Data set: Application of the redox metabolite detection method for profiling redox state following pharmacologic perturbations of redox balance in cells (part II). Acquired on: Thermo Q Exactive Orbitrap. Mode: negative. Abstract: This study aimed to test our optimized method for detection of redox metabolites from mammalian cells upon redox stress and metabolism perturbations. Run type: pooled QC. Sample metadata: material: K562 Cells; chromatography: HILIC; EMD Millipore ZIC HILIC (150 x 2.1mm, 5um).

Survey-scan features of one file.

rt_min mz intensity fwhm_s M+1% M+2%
10.82 183.028 5.6e4 13 - -
10.82 307.003 5.5e4 12 - -
10.82 381.102 5.4e4 4 - -
10.82 349.162 5.0e4 10 - -
10.82 137.987 4.7e4 26 - -
10.82 137.036 4.5e4 55 - -
10.82 294.135 4.0e4 24 - -
10.82 143.035 3.9e4 24 - -
10.82 422.231 3.6e4 17 - -
10.82 195.051 3.5e4 15 - -
10.82 124.040 3.4e4 109 - -
10.82 357.030 3.4e4 8 - -
10.82 154.088 3.4e4 92 - -
10.82 194.989 3.1e4 11 - -
10.82 177.041 2.9e4 11 - -
10.82 325.001 2.8e4 13 - -
10.82 381.090 2.5e4 11 - -
10.82 502.952 2.5e4 10 - -
10.82 249.171 2.4e4 22 - -
10.82 397.067 2.3e4 7 - -
10.82 299.880 2.2e4 16 - -
10.82 419.049 2.2e4 9 - -
10.82 265.164 2.2e4 10 - -
10.84 445.054 1.0e5 11 16 -
10.86 277.033 1.2e5 11 - -
10.86 170.997 1.2e5 109 - -
10.86 342.980 8.2e4 10 - -
10.86 299.003 7.9e4 7 - -
10.86 159.030 6.0e4 17 - -
10.86 242.052 5.8e4 9 - -
10.86 163.025 5.3e4 37 - -
10.86 103.004 4.6e4 37 - -
10.86 283.030 4.6e4 14 - -
10.86 417.189 4.5e4 12 - -
10.86 275.006 4.4e4 10 - -
10.86 236.988 4.1e4 6 - -
10.86 123.902 3.8e4 11 - -
10.86 281.011 2.9e4 11 - -
10.86 238.109 2.7e4 12 - -
10.86 425.054 2.3e4 10 - -
10.86 335.048 2.2e4 7 - -
10.88 320.997 1.4e5 12 - -
10.88 320.985 7.3e4 14 - -
10.88 358.944 2.8e4 12 - -
10.88 418.962 2.7e4 12 - -
10.89 78.959 1.6e5 11 - -
10.89 336.962 5.9e4 11 - -
10.89 418.975 5.6e4 9 - -
10.89 281.108 5.2e4 23 - -
10.89 314.980 4.3e4 13 - -
10.89 480.983 3.4e4 5 - -
10.89 172.025 3.0e4 48 - -
10.89 112.987 2.6e4 15 - -
10.89 440.944 2.6e4 7 - -
10.89 117.056 2.5e4 15 - -
10.89 342.967 2.4e4 13 - -
10.89 440.957 2.3e4 11 - -
10.89 103.040 2.2e4 11 - -
10.93 289.034 1.2e5 14 - -
10.93 238.128 4.8e4 11 - -
10.93 152.036 4.1e4 188 - -
10.93 141.056 2.4e4 9 - -
10.93 154.948 2.2e4 11 - -
10.93 239.023 2.2e4 11 - -
10.97 198.918 5.8e4 61 - -
10.97 96.977 5.3e4 13 - -
10.97 216.916 4.5e4 42 - -
10.97 203.068 4.3e4 11 - -
10.97 152.989 3.6e4 39 - -
10.97 100.041 3.0e4 42 - -
11.00 285.050 1.9e5 12 10 -
11.00 238.911 4.0e4 19 - -
11.00 336.888 3.3e4 47 - -
11.00 307.032 2.8e4 11 - -
11.00 227.072 2.1e4 15 - -
11.04 241.012 6.7e4 12 - -
11.04 706.993 4.2e4 11 - -
11.04 174.041 2.6e4 48 - -
11.06 282.020 1.1e5 11 - -
11.06 367.053 5.0e4 22 - -
11.06 609.015 4.4e4 15 - -
11.07 78.959 2.1e5 13 - -
11.07 228.997 1.8e5 15 - -
11.07 587.033 1.4e5 14 18 -
11.07 263.976 1.3e5 14 - -
11.07 264.474 8.6e4 14 - -
11.07 326.974 4.7e4 13 - -
11.07 206.989 3.7e4 22 - -
11.07 370.938 3.2e4 10 - -
11.07 228.984 3.1e4 17 - -
11.07 93.018 2.6e4 15 - -
11.07 268.977 2.6e4 7 - -
11.07 173.046 2.2e4 11 - -
11.09 626.939 2.8e4 15 60 -
11.09 546.503 2.3e4 9 80 -
11.11 157.012 7.4e4 15 - -
11.11 545.968 7.2e4 18 - -
11.11 685.012 6.0e4 12 - -
11.11 669.901 3.4e4 18 - -
11.11 248.973 3.4e4 15 - -
